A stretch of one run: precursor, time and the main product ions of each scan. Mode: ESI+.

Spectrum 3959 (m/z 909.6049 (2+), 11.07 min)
71.0853, 4
81.0696, 5
95.0852, 4
203.0527, 5
265.0081, 5
283.0183, 100
341.3031, 6
627.5325, 8
632.5476, 5
649.5153, 15

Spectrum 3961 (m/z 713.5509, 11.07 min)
86.0963, 8
184.0731, 100
185.0765, 5

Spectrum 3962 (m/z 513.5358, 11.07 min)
259.3118, 11
271.3117, 100
289.3223, 12

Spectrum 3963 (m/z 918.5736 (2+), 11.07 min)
81.0697, 5
91.9977, 6
95.0855, 4
105.0696, 4
119.0855, 7
203.0518, 5
265.0077, 5
283.0183, 100
355.3510, 5
636.5643, 8
641.5770, 6
658.5439, 13

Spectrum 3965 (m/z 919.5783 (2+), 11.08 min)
67.0541, 4
79.0540, 4
81.0696, 4
91.0540, 6
119.0857, 4
265.0073, 6
283.0185, 100
284.0227, 7
351.3393, 7
356.3522, 5
637.5668, 7
642.5808, 6
659.5473, 12

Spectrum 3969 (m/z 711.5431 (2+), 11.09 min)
86.0962, 11
146.9817, 5
184.0731, 100
185.0766, 5
528.4744, 13
652.4661, 6

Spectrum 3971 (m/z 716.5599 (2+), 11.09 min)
86.0963, 8
184.0730, 100
185.0767, 8

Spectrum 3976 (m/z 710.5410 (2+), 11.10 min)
86.0962, 7
184.0731, 100

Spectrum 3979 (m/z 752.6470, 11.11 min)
59.0604, 5
60.0557, 100
86.0961, 11
146.9817, 27
184.0731, 24
547.4676, 5
569.4507, 9

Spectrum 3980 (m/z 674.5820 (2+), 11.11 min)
258.3063, 10
270.3055, 100
288.3154, 8

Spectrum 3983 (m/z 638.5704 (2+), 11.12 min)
58.0733, 46
59.0766, 43
67.0543, 43
73.0921, 32
79.0541, 42
81.0698, 46
91.0540, 77
93.0697, 39
95.0854, 39
105.0699, 48
119.0853, 55
133.1008, 35
352.3415, 100
638.5671, 43

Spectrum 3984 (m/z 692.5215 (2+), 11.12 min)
86.0962, 7
184.0731, 100
270.3055, 24

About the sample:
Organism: Homo sapiens
MS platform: Thermo Q Exactive Orbitrap
Preparation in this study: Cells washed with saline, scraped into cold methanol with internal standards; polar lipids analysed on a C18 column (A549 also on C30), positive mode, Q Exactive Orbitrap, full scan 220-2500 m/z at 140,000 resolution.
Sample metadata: strain: A549; material: lung cancer cells; method: reversed phase C18, positive mode; time: 24 hours; genotype: wild type
Title: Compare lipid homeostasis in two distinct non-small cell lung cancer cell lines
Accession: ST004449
